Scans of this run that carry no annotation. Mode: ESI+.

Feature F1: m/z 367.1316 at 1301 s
111.9876 28
111.9902 26
153.0242 26
156.1974 26
188.9727 23
200.1495 29
201.8405 26
205.8287 27
210.0742 32
217.8215 31
228.7448 36
244.2182 27
247.0737 999
248.0768 141
250.0004 34
250.0099 25
264.2506 29
266.0575 29
284.0668 118
311.2899 30
335.1947 39

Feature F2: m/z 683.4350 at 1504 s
195.7971 54
215.8313 57
254.2314 58
257.1765 70
269.0159 56
270.9491 51
283.0486 50
284.0663 217
338.9209 53
339.0863 55
389.7832 55
389.8132 165
419.2255 110
448.7238 94
463.2563 67
550.8895 59
557.2959 109
597.0998 60
597.3255 999
598.3293 237
611.3452 84
646.1603 129

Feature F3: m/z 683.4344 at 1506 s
177.8583 48
181.0221 49
188.0049 50
196.9478 50
250.0070 52
284.0665 170
291.8493 51
331.1740 103
357.1857 52
373.4621 54
389.8297 146
403.2687 52
419.2261 156
435.2201 58
515.2122 57
537.7797 57
557.2966 96
583.8824 53
597.3256 999
598.3304 282
646.1275 66
646.1777 70

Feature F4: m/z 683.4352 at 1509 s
195.0970 54
271.1513 64
284.0677 226
331.1739 90
389.8394 130
389.8832 92
419.2252 190
420.2363 52
420.8174 63
435.0222 71
435.2226 123
543.6398 49
551.9059 57
557.2935 160
567.8583 62
597.3250 999
598.3293 291
603.4918 55
617.3096 83
646.1901 136

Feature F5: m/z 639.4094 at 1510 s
202.7675 51
208.2179 48
218.0902 50
235.9306 52
284.0664 181
316.2912 42
349.7054 56
359.9029 53
373.4415 58
375.1995 112
389.7753 46
389.8070 120
418.6701 77
445.2208 45
448.7613 68
456.1555 44
513.2682 145
553.2993 999
554.3030 298
567.3130 62
576.0430 49

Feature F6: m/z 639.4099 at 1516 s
189.9286 49
243.1208 58
257.3154 70
284.0668 231
287.1470 131
304.7339 53
307.9917 55
329.6828 70
335.1873 63
346.1123 51
375.2006 146
389.7856 80
389.8126 98
418.6953 67
439.5298 53
448.7331 51
513.2684 294
514.2731 62
553.2989 999
554.3034 326
562.0943 57
586.1837 60

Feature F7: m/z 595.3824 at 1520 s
228.7382 87
243.1217 87
243.8556 64
245.7965 65
284.0674 234
287.1485 98
329.6900 135
331.1737 169
375.1992 76
389.7938 93
389.8141 177
417.9884 85
418.6980 75
469.2404 318
470.2436 84
472.6692 92
478.5662 71
495.0236 66
509.2730 999
510.2763 275
550.9606 85
559.7152 64

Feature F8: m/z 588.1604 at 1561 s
159.2009 56
167.8341 58
179.8943 53
239.2741 55
257.1150 57
257.2491 63
278.7375 55
284.0670 193
322.0628 65
335.1950 74
372.9508 57
389.8138 164
418.7011 83
423.0740 55
448.6762 79
466.9421 63
467.0847 999
472.6791 63
491.0209 61
494.5646 58
512.8029 51
576.7626 62

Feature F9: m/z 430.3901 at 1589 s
143.8853 22
192.9343 24
231.1689 23
240.0264 21
258.2052 26
267.2417 25
284.0669 89
311.2952 999
312.2986 186
315.0655 34
325.9965 22
327.0931 23
374.7143 25
380.1269 24
389.8041 47
391.4476 23
396.7126 24
418.6765 27

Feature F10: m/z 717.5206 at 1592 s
219.1020 54
223.9718 53
229.2290 45
249.9945 57
257.3185 82
258.8372 52
274.9110 47
284.0666 164
298.6938 48
335.1721 70
337.2204 52
373.4490 70
389.7938 145
430.0182 47
459.6871 51
483.8951 51
509.1760 55
554.8600 46
575.5045 999
576.5082 379
645.8144 52
646.0052 121

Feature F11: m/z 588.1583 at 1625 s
179.9565 40
181.8392 47
187.0397 45
198.9052 39
218.2041 44
257.2965 46
284.0669 156
298.1685 47
323.8588 49
333.2509 45
345.1703 46
360.3881 38
388.9839 41
389.7522 138
418.7241 62
467.0846 999
472.6970 52
531.8270 43
537.8286 68
568.5138 41
583.9221 53

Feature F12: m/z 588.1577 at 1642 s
155.8656 51
157.0946 55
173.9870 44
219.7424 55
245.8308 58
257.3089 57
257.8966 59
264.0297 61
284.0667 228
389.6843 54
389.7613 121
389.7843 77
418.7121 116
428.7740 56
449.5520 63
459.2922 62
467.0847 999
472.6889 64
518.1948 58
532.1403 65
537.8105 61
563.7912 52

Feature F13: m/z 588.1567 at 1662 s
250.0307 76
261.8186 52
270.8637 58
284.0671 195
299.2568 52
335.2213 61
348.0389 55
389.7136 98
389.7372 92
389.7733 99
418.7313 99
445.0684 64
467.0844 999
472.7133 93
473.6640 55
480.1802 57
492.2713 55
576.0875 50
580.2842 50
583.5778 70

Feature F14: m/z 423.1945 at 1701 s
116.9383 44
133.0654 518
165.9809 41
187.0922 41
199.9446 46
228.7476 44
257.2818 56
279.1751 999
280.1790 144
284.0668 156
288.1407 40
300.2560 39
301.1573 217
302.1586 59
331.2393 45
335.1893 45
367.1221 44
373.4611 40
374.8410 39
389.7339 88
389.7639 85
418.6910 51

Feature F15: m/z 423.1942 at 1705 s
133.0654 556
173.0963 22
228.7373 25
250.0045 23
257.3216 23
279.1750 999
280.1784 119
284.0667 60
301.1572 212
302.1626 24
319.1688 43
389.7985 50
389.8309 26
418.6932 26

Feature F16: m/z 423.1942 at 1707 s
123.1611 21
133.0654 543
134.0687 37
262.0714 20
279.1750 999
280.1783 192
284.0674 60
301.1573 259
302.1609 43
319.1670 44
365.1944 80
373.4431 23
389.7813 27
389.8102 26
418.6694 28

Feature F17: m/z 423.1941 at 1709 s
118.0018 21
133.0654 525
134.0687 33
166.0600 24
212.8606 20
239.1465 23
279.1750 999
280.1783 137
284.0669 88
301.1572 200
302.1601 26
327.1643 22
335.1550 23
386.7152 26
389.7559 27
389.7809 56

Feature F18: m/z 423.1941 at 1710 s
119.1228 22
133.0654 450
134.0687 45
149.0450 20
159.8588 25
165.9819 25
167.1725 21
244.1804 25
246.2254 21
279.1751 999
280.1783 165
284.0669 95
287.8203 23
301.1573 218
319.1677 44
334.3342 23
365.1946 115
389.7921 70
418.6884 29
421.0970 21

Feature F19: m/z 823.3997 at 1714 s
218.9104 43
276.8801 47
284.0671 169
320.7684 43
335.1849 62
340.7233 42
389.8063 148
403.3827 47
423.1938 999
430.7428 48
518.2469 47
537.7834 74
546.5394 47
646.0525 122
666.6592 50
676.3546 59
678.7736 48
688.3194 47
690.6156 44
732.0253 42
779.1629 58
806.5283 49

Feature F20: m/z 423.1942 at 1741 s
173.0969 26
279.1749 360
280.1785 37
284.0668 44
301.1571 999
302.1604 96
319.1678 88
342.1844 28
389.7596 21

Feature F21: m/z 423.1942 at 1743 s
279.1751 356
280.1783 69
284.0669 64
300.9311 23
301.1571 999
302.1605 181
319.1678 113
342.1828 43
365.1945 104
389.7401 33
389.7553 28
418.7193 23

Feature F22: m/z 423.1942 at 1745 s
107.9030 25
124.0883 30
132.1337 25
218.9274 29
249.9982 39
252.2844 31
279.1749 344
280.1785 67
284.0666 105
297.8347 26
301.1572 999
302.1610 135
319.1673 113
342.1833 33
389.7623 48
389.7889 47
389.8130 28
418.6838 48

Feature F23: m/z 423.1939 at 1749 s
112.8742 28
143.8486 26
158.8679 30
162.9360 29
208.1063 25
212.8035 32
249.9805 28
279.1751 279
280.1781 28
284.0668 113
293.3615 25
301.1573 999
302.1608 75
319.1671 74
360.2545 30
373.4261 35
381.3098 27
389.0249 25
389.7601 73
418.2126 27

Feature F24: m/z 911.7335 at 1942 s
254.7535 62
284.0672 219
335.1670 60
335.2198 141
337.2358 374
373.4487 67
389.8119 181
537.7518 85
628.4638 61
629.4774 242
631.4919 638
632.4964 202
645.9227 109
653.4773 197
654.4794 116
655.4913 999
656.4938 290
708.9201 65
715.9489 65
720.7012 70
840.4965 73
871.0107 64

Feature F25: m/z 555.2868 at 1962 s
151.8282 38
156.9120 38
167.0795 40
209.9577 40
216.1495 43
225.2678 45
252.0963 41
284.0670 105
389.1010 52
389.7766 127
389.8813 38
416.0429 46
418.6935 49
432.2407 48
433.2513 999
434.2545 272
448.6523 58
463.1006 43
493.9686 37
503.0945 39
537.7911 59

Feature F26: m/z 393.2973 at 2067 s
101.9910 63
136.9688 64
143.8583 78
149.0233 562
150.0267 357
167.0339 82
193.0689 66
220.0642 69
222.1712 67
249.9705 73
274.3441 109
278.1701 65
280.1617 119
281.1720 999
284.0659 282
320.1865 63
322.1959 67
324.0257 71
340.3528 67
383.2997 69
383.9617 70
389.7484 197

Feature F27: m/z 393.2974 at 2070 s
105.8869 45
122.0941 43
136.8414 46
143.8568 65
147.0122 42
149.0235 276
150.0267 146
167.0333 67
173.1332 45
174.8787 45
225.1434 46
270.0509 54
280.1606 76
281.1719 999
282.1756 57
284.0659 187
294.9630 49
303.0621 49
361.2194 42
375.7602 48
389.7396 91

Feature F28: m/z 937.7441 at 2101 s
284.0654 141
333.2019 92
335.2202 107
337.2350 272
339.2502 63
373.4490 57
389.7791 121
418.6761 57
639.4948 176
646.0291 90
653.4733 403
654.4759 139
655.4893 999
656.4924 244
657.5059 673
658.5079 222
739.1248 43
777.6031 44
809.4937 57
830.6881 62
840.4141 46
916.2401 53

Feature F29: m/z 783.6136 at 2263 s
207.7536 59
281.2991 52
284.0665 191
373.4210 61
389.7555 71
389.7820 80
389.8136 80
444.1115 54
483.4657 53
495.2043 56
501.3559 999
502.3583 193
527.3713 96
540.8126 61
564.5827 52
599.5002 74
603.5356 116
607.4778 52
625.5173 412
626.5221 159
645.9540 127
682.0475 55

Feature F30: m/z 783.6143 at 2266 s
207.7688 113
218.2330 53
224.7774 55
226.8060 46
249.9913 58
275.2345 48
284.0670 190
335.1738 63
389.7310 81
389.7587 90
453.3744 70
501.3561 999
502.3591 264
527.3737 98
592.2824 67
599.4960 94
603.5381 102
622.0139 64
625.5177 559
626.5184 134
645.9407 111
677.2701 64

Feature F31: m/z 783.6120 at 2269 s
207.7623 94
284.0672 208
288.0525 60
368.8173 63
373.4192 66
387.9665 67
389.7695 144
501.3562 999
502.3603 283
503.5211 58
574.4302 75
577.3872 65
583.9661 62
599.5065 93
603.5338 126
625.5174 408
626.5207 100
645.9755 172
646.0497 74
649.5865 63
655.7098 66
689.4965 67

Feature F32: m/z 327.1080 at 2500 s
86.8675 21
87.9714 23
98.9842 77
100.9740 22
140.0886 29
142.0634 25
173.9364 22
174.9925 99
206.0335 256
210.8323 22
224.0438 220
228.2623 25
234.0706 23
247.0702 20
250.9999 191
256.1337 20
257.3127 30
281.1017 999
284.0649 77
311.1859 30

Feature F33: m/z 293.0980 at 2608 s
70.9561 33
79.0770 32
89.9397 56
124.9916 33
125.9102 40
129.9552 28
132.0656 283
135.9247 34
149.0197 28
160.0606 999
228.1784 29
237.1120 42
247.0921 93
253.7479 26
259.8940 28
264.9441 30
282.2469 26
284.0661 125

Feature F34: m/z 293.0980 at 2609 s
79.0388 29
89.9400 36
96.9329 28
111.1093 29
120.9383 27
121.1636 32
122.8514 33
132.0657 338
133.9932 28
160.0606 999
161.0634 48
161.0790 28
168.9204 31
182.8068 32
184.8006 32
208.9335 29
247.0918 89
247.1906 30
249.9961 34
253.0629 28
270.1805 28
284.0665 133

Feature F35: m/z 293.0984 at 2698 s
70.0844 26
87.9927 24
89.9366 46
96.9819 26
103.9203 33
108.9833 27
132.0656 258
151.8930 26
160.0604 999
161.0635 35
165.9632 24
168.2137 26
169.2079 33
247.0921 75
249.9717 27
250.7856 25
251.0402 31
273.3076 30
274.1632 27
278.8282 30
284.0664 117

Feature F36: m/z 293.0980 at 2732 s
84.0085 27
88.0165 23
89.9348 36
90.0076 25
112.0790 25
125.9101 37
129.0645 25
132.0656 313
160.0605 999
163.0592 30
203.1448 34
205.8029 26
219.1570 32
225.8344 30
247.0922 81
249.9653 31
249.9975 37
257.1897 33
258.2570 36
261.2781 29
282.1362 31
284.0657 114

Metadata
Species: Pseudonocardia
Strain: KRD192
Data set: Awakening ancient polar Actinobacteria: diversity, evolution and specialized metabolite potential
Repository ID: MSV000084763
